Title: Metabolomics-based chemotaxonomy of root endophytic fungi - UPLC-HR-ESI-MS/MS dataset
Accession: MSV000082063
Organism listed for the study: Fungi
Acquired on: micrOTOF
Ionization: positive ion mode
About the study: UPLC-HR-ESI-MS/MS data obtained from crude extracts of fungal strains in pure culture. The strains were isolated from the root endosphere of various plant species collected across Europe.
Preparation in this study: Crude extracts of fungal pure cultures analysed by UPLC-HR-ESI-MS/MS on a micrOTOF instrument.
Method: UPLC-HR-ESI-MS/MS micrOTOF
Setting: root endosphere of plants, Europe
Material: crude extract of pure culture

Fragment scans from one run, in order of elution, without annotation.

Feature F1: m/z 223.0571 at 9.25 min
M/Z | 98.958 | 114.987 | 127.966 | 130.987 | 130.994 | 134.006 | 190.980 | 190.989 | 190.998 | 191.006 | 207.032 | 208.992 | 209.001 | 209.010 | 209.019 | 209.994 | 210.003 | 210.012
Relative intensity | 31 | 33 | 27 | 27 | 27 | 28 | 63 | 100 | 65 | 34 | 32 | 28 | 64 | 68 | 37 | 37 | 66 | 51

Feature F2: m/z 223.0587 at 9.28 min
M/Z | 98.951 | 98.958 | 98.964 | 123.036 | 131.082 | 131.089 | 161.053 | 190.989 | 190.998 | 191.006 | 191.015 | 192.995 | 207.023 | 207.032 | 208.992 | 209.001 | 209.010 | 209.019
Relative intensity | 43 | 48 | 23 | 29 | 28 | 30 | 22 | 57 | 100 | 87 | 37 | 31 | 32 | 25 | 37 | 66 | 63 | 37

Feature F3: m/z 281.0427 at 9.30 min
M/Z | 106.068 | 111.963 | 117.066 | 119.088 | 143.042 | 148.981 | 149.020 | 150.030 | 159.109 | 171.036 | 174.023 | 189.045 | 190.051 | 195.092 | 199.032 | 206.064 | 219.044 | 221.070
Relative intensity | 11 | 9 | 12 | 25 | 10 | 11 | 30 | 10 | 11 | 100 | 14 | 50 | 21 | 11 | 12 | 13 | 10 | 10

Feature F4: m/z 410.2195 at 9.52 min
M/Z | 121.065 | 148.099 | 151.105 | 157.096 | 167.048 | 176.140 | 191.112 | 207.032 | 218.058 | 223.142 | 224.130 | 237.159 | 244.244 | 249.171 | 279.113 | 280.143 | 281.048 | 290.181
Relative intensity | 61 | 49 | 39 | 90 | 61 | 53 | 81 | 100 | 42 | 38 | 69 | 44 | 40 | 46 | 39 | 49 | 82 | 54

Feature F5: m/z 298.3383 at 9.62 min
M/Z | 103.953 | 105.063 | 120.005 | 133.096 | 146.004 | 149.020 | 157.017 | 158.988 | 216.000
Relative intensity | 61 | 53 | 47 | 60 | 61 | 75 | 100 | 42 | 37

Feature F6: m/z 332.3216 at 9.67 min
M/Z | 95.079 | 105.070 | 117.059 | 128.960 | 134.993 | 146.096 | 151.066 | 157.997 | 158.980 | 161.933 | 227.030 | 240.260 | 266.080
Relative intensity | 9 | 12 | 10 | 11 | 7 | 11 | 8 | 8 | 28 | 9 | 7 | 100 | 11

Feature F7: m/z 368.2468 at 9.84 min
M/Z | 109.098 | 131.082 | 159.109 | 159.117 | 173.111 | 173.119 | 201.143 | 201.152 | 201.162 | 225.158 | 239.169 | 239.178 | 241.107 | 241.117 | 266.143 | 266.153 | 279.156 | 279.166
Relative intensity | 54 | 57 | 64 | 55 | 84 | 91 | 75 | 100 | 80 | 67 | 76 | 61 | 55 | 54 | 54 | 57 | 58 | 78

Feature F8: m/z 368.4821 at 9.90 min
M/Z | 96.042 | 96.048 | 169.024 | 173.127 | 173.136 | 201.152 | 201.162 | 211.137 | 211.146 | 213.144 | 213.153 | 225.129 | 237.140 | 237.159 | 253.157 | 253.167 | 266.018 | 266.029
Relative intensity | 76 | 63 | 67 | 63 | 78 | 100 | 93 | 80 | 70 | 72 | 76 | 65 | 63 | 70 | 85 | 78 | 74 | 67

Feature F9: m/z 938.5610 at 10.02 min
M/Z | 96.079 | 114.083 | 114.090 | 114.096 | 177.094 | 177.102 | 215.133 | 411.654 | 411.680 | 411.757 | 449.291 | 449.305 | 449.318 | 449.332 | 449.345 | 845.516 | 921.578 | 921.597
Relative intensity | 41 | 70 | 100 | 70 | 38 | 36 | 38 | 52 | 46 | 42 | 40 | 54 | 59 | 60 | 37 | 36 | 38 | 37

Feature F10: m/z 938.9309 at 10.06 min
M/Z | 114.083 | 177.077 | 213.116 | 225.120 | 226.112 | 230.102 | 248.120 | 314.155 | 411.654 | 411.680 | 411.731 | 449.318 | 514.343 | 550.355 | 649.840 | 673.444 | 902.573 | 920.557
Relative intensity | 82 | 91 | 50 | 44 | 40 | 54 | 41 | 63 | 100 | 58 | 48 | 49 | 40 | 42 | 64 | 52 | 42 | 67

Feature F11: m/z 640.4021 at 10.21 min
M/Z | 196.096 | 196.104 | 196.113 | 196.122 | 196.131 | 196.140 | 301.156 | 314.166 | 314.178 | 314.189 | 314.200 | 315.191 | 339.279 | 339.291 | 339.326 | 411.654 | 411.680 | 531.084
Relative intensity | 31 | 46 | 67 | 71 | 49 | 25 | 26 | 53 | 100 | 91 | 46 | 22 | 30 | 30 | 23 | 86 | 69 | 26

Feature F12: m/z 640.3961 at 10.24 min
M/Z | 95.079 | 95.086 | 95.092 | 135.104 | 135.111 | 174.786 | 196.122 | 196.131 | 196.140 | 196.149 | 196.158 | 214.137 | 214.146 | 214.156 | 214.165 | 411.654 | 411.680 | 411.757
Relative intensity | 48 | 61 | 38 | 47 | 49 | 36 | 57 | 95 | 92 | 65 | 38 | 51 | 66 | 61 | 39 | 100 | 65 | 91

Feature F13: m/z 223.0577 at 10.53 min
M/Z | 105.018 | 110.977 | 114.959 | 118.984 | 133.008 | 133.030 | 149.012 | 164.978 | 179.954 | 190.998 | 191.999 | 192.986 | 204.972 | 209.001 | 211.007
Relative intensity | 26 | 38 | 39 | 50 | 36 | 31 | 27 | 30 | 53 | 100 | 45 | 36 | 26 | 51 | 40

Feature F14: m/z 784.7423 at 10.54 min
M/Z | 134.080 | 134.087 | 134.094 | 184.058 | 184.066 | 244.115 | 244.124 | 244.134 | 244.144 | 262.138 | 335.023 | 335.034 | 411.654 | 411.680 | 411.757 | 649.839 | 649.872 | 649.969
Relative intensity | 30 | 43 | 37 | 28 | 35 | 59 | 100 | 88 | 44 | 25 | 27 | 29 | 70 | 59 | 59 | 46 | 35 | 38

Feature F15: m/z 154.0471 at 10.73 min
M/Z | 116.956 | 116.963 | 116.970
Relative intensity | 50 | 100 | 89

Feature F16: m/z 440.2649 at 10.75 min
M/Z | 102.122 | 102.129 | 115.048 | 119.081 | 119.088 | 134.964 | 147.073 | 147.081 | 157.017 | 157.025 | 224.872 | 224.882 | 358.026 | 358.038 | 384.304 | 411.654 | 411.680 | 411.757
Relative intensity | 25 | 32 | 25 | 30 | 28 | 26 | 37 | 29 | 39 | 26 | 30 | 38 | 33 | 32 | 26 | 65 | 100 | 96

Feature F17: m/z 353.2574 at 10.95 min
M/Z | 95.086 | 95.092 | 97.096 | 98.970 | 98.977 | 102.129 | 126.956 | 126.977 | 128.967 | 159.109 | 163.139 | 169.098 | 205.172 | 222.034 | 224.016 | 231.985 | 254.037 | 273.203
Relative intensity | 30 | 30 | 35 | 40 | 35 | 43 | 44 | 58 | 36 | 36 | 36 | 39 | 36 | 100 | 44 | 45 | 83 | 43

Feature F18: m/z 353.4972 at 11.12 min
M/Z | 95.079 | 95.086 | 95.092 | 96.085 | 97.053 | 97.059 | 97.090 | 97.096 | 97.103 | 97.109 | 107.078 | 107.085 | 107.091 | 109.092 | 109.098 | 109.105 | 110.109 | 265.873
Relative intensity | 79 | 74 | 39 | 42 | 46 | 46 | 47 | 84 | 88 | 58 | 76 | 100 | 69 | 39 | 72 | 65 | 38 | 43

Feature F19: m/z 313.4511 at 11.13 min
M/Z | 95.073 | 95.079 | 95.086 | 95.092 | 95.098 | 95.104 | 95.110 | 102.116 | 102.122 | 102.129 | 109.085 | 109.092 | 109.098 | 110.116 | 189.037 | 189.045 | 189.054 | 189.063
Relative intensity | 45 | 95 | 100 | 58 | 24 | 24 | 19 | 22 | 42 | 32 | 20 | 30 | 23 | 17 | 35 | 47 | 36 | 18

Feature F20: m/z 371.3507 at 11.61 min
M/Z | 103.133 | 107.085 | 109.092 | 123.121 | 129.090 | 162.119 | 200.082 | 213.033 | 218.199 | 230.903 | 266.972 | 268.011 | 268.989 | 281.048 | 282.028 | 285.022 | 368.423 | 369.387
Relative intensity | 58 | 38 | 42 | 74 | 65 | 41 | 62 | 41 | 41 | 50 | 100 | 82 | 48 | 45 | 50 | 47 | 62 | 58

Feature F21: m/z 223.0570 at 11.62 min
M/Z | 96.928 | 96.934 | 96.940 | 98.951 | 98.958 | 112.926 | 118.984 | 121.058 | 145.062 | 155.897 | 161.061 | 163.034
Relative intensity | 39 | 73 | 58 | 55 | 67 | 67 | 76 | 73 | 88 | 36 | 100 | 85

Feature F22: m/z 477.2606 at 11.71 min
M/Z | 149.082 | 158.996 | 169.983 | 175.004 | 178.941 | 181.020 | 183.034 | 200.981 | 209.047 | 212.995 | 213.116 | 227.020 | 265.149 | 387.048 | 411.654 | 411.680 | 411.757 | 413.227
Relative intensity | 24 | 41 | 24 | 25 | 19 | 64 | 47 | 23 | 36 | 20 | 20 | 38 | 24 | 22 | 100 | 55 | 58 | 38

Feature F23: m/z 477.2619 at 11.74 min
M/Z | 156.977 | 169.024 | 169.032 | 183.017 | 183.025 | 183.034 | 183.042 | 213.014 | 213.023 | 395.187 | 395.199 | 395.212 | 395.224 | 395.237 | 397.222 | 411.654 | 411.680 | 411.757
Relative intensity | 35 | 48 | 46 | 50 | 76 | 67 | 34 | 34 | 36 | 42 | 47 | 64 | 74 | 48 | 45 | 80 | 100 | 67

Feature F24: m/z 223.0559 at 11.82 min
M/Z | 111.044 | 114.953 | 123.043 | 126.963 | 128.960 | 132.942 | 136.087 | 151.019 | 190.998 | 208.020 | 209.010
Relative intensity | 25 | 31 | 35 | 59 | 26 | 27 | 26 | 24 | 100 | 24 | 98

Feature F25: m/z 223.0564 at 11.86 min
M/Z | 114.946 | 116.963 | 122.066 | 145.951 | 178.958 | 190.998 | 191.982 | 192.969 | 206.986 | 207.022 | 209.038
Relative intensity | 24 | 37 | 41 | 17 | 27 | 100 | 49 | 35 | 15 | 17 | 29

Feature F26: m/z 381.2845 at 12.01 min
M/Z | 95.073 | 95.079 | 97.090 | 97.096 | 97.103 | 99.103 | 99.109 | 196.941 | 196.950 | 213.998 | 214.007 | 216.000 | 237.149 | 264.105 | 264.116 | 272.920 | 272.930 | 272.941
Relative intensity | 44 | 54 | 54 | 100 | 85 | 51 | 44 | 46 | 34 | 36 | 36 | 36 | 49 | 39 | 44 | 37 | 59 | 44

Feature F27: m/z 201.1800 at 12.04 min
M/Z | 114.946 | 114.953 | 114.959 | 114.966 | 116.956 | 116.963 | 116.970 | 125.095 | 155.881
Relative intensity | 46 | 100 | 82 | 36 | 21 | 44 | 46 | 21 | 21

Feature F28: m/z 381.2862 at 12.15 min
M/Z | 95.073 | 95.079 | 95.086 | 95.092 | 99.116 | 99.122 | 109.085 | 109.092 | 109.098 | 109.105 | 111.104 | 124.116 | 145.100 | 177.085 | 177.094 | 189.054 | 208.221 | 381.284
Relative intensity | 62 | 100 | 94 | 50 | 35 | 28 | 28 | 79 | 93 | 62 | 28 | 27 | 29 | 25 | 28 | 29 | 25 | 25

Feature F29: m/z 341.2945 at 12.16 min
M/Z | 95.073 | 95.079 | 95.086 | 95.092 | 95.098 | 96.079 | 96.085 | 96.092 | 97.090 | 97.096 | 97.103 | 103.074 | 108.086 | 109.092 | 109.098 | 109.105 | 109.112 | 123.114
Relative intensity | 48 | 100 | 97 | 47 | 20 | 27 | 32 | 18 | 15 | 20 | 13 | 15 | 13 | 40 | 61 | 46 | 19 | 14

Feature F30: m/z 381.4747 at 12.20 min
M/Z | 95.086 | 95.092 | 97.053 | 97.059 | 97.065 | 110.096 | 110.102 | 110.109 | 121.107 | 137.119 | 137.127 | 137.134 | 211.146 | 211.155 | 299.153 | 342.269 | 342.280 | 342.292
Relative intensity | 57 | 53 | 53 | 84 | 53 | 75 | 92 | 55 | 76 | 67 | 100 | 63 | 69 | 57 | 69 | 61 | 84 | 78

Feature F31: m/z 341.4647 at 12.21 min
M/Z | 95.067 | 95.073 | 95.079 | 95.086 | 95.092 | 97.090 | 97.096 | 97.103 | 111.091 | 111.097 | 111.104 | 111.111 | 123.121 | 123.128 | 174.945 | 174.954 | 204.091 | 204.100
Relative intensity | 37 | 78 | 100 | 81 | 48 | 64 | 67 | 45 | 36 | 67 | 64 | 46 | 48 | 36 | 42 | 45 | 42 | 33

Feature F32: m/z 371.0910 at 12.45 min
M/Z | 95.086 | 95.092 | 145.100 | 147.057 | 157.973 | 216.121 | 266.993 | 267.990 | 268.978 | 270.021 | 281.048 | 282.039 | 284.047 | 284.990 | 299.043
Relative intensity | 12 | 12 | 14 | 21 | 14 | 15 | 100 | 13 | 27 | 18 | 48 | 28 | 15 | 22 | 14

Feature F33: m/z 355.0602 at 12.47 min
M/Z | 157.136 | 223.057 | 226.036 | 266.951 | 266.993 | 267.948 | 269.896 | 325.008 | 336.955
Relative intensity | 52 | 41 | 34 | 29 | 66 | 38 | 52 | 100 | 25

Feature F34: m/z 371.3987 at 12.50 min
M/Z | 97.053 | 97.059 | 97.065 | 101.053 | 101.060 | 101.066 | 149.005 | 149.036 | 151.019 | 163.147 | 237.149 | 249.161 | 266.993 | 268.968 | 281.048
Relative intensity | 27 | 45 | 30 | 25 | 49 | 37 | 37 | 25 | 30 | 34 | 34 | 35 | 100 | 41 | 96

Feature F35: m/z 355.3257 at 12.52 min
M/Z | 142.936 | 160.997 | 189.028 | 189.946 | 190.051 | 201.044 | 225.034 | 267.003 | 302.988
Relative intensity | 71 | 97 | 74 | 74 | 85 | 100 | 76 | 91 | 79

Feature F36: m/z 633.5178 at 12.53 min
M/Z | 266.972 | 266.982 | 266.993 | 267.003 | 267.013 | 300.044 | 337.270 | 337.282 | 341.024 | 357.065 | 371.097 | 411.654 | 411.680 | 411.757 | 474.306 | 474.319 | 561.000 | 561.015
Relative intensity | 42 | 84 | 99 | 80 | 41 | 35 | 53 | 49 | 34 | 34 | 35 | 88 | 100 | 62 | 33 | 37 | 34 | 34

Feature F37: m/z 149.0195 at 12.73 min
M/Z | 112.064 | 112.070 | 112.077 | 112.084 | 125.095
Relative intensity | 41 | 90 | 100 | 55 | 41

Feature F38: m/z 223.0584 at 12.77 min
M/Z | 102.122 | 117.982 | 134.080 | 139.015 | 164.986 | 190.989 | 191.991 | 192.995 | 207.032 | 209.010
Relative intensity | 34 | 34 | 34 | 30 | 34 | 100 | 40 | 54 | 36 | 36

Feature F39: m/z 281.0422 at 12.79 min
M/Z | 167.056 | 171.036 | 180.175 | 189.036 | 190.989 | 225.053 | 248.981 | 250.979 | 267.969 | 279.071
Relative intensity | 61 | 47 | 67 | 67 | 100 | 37 | 57 | 45 | 39 | 31

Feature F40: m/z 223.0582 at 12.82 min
M/Z | 155.897 | 164.978 | 190.068 | 191.999 | 209.001 | 212.995
Relative intensity | 41 | 86 | 41 | 100 | 79 | 76

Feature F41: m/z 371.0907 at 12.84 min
M/Z | 101.053 | 101.060 | 102.142 | 133.008 | 147.111 | 232.972 | 252.955 | 265.004 | 266.008 | 266.930 | 266.993 | 267.024 | 285.999 | 368.399
Relative intensity | 81 | 79 | 77 | 60 | 65 | 56 | 86 | 93 | 53 | 74 | 74 | 100 | 51 | 81

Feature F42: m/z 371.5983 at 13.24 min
M/Z | 102.122 | 147.111 | 155.897 | 159.991 | 249.974 | 266.993 | 281.047 | 284.197 | 299.076 | 310.821 | 312.884 | 368.399 | 369.411
Relative intensity | 100 | 36 | 23 | 38 | 43 | 42 | 45 | 36 | 51 | 26 | 30 | 47 | 30

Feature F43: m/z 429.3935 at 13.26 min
M/Z | 135.104 | 135.111 | 135.119 | 147.111 | 147.119 | 147.127 | 187.146 | 199.140 | 212.134 | 212.144 | 213.144 | 213.153 | 253.187 | 337.282 | 411.358 | 411.654 | 411.680 | 411.757
Relative intensity | 32 | 51 | 45 | 28 | 42 | 38 | 34 | 27 | 32 | 29 | 32 | 38 | 34 | 27 | 29 | 65 | 100 | 61

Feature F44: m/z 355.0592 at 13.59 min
M/Z | 155.881 | 155.897 | 156.000 | 223.009 | 250.969 | 267.003 | 267.076 | 303.032
Relative intensity | 38 | 38 | 72 | 47 | 100 | 62 | 47 | 84

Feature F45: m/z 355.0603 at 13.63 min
M/Z | 98.094 | 98.100 | 98.107 | 102.122 | 155.129 | 162.896 | 255.192 | 266.982
Relative intensity | 65 | 85 | 50 | 100 | 47 | 79 | 59 | 59

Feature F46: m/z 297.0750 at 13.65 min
M/Z | 102.129 | 138.985 | 156.993 | 198.996 | 219.166 | 248.981 | 264.983 | 265.987 | 267.024
Relative intensity | 75 | 62 | 100 | 91 | 69 | 66 | 84 | 53 | 66

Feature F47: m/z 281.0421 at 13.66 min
M/Z | 102.129 | 134.964 | 137.119 | 155.881 | 219.044
Relative intensity | 100 | 58 | 96 | 46 | 88
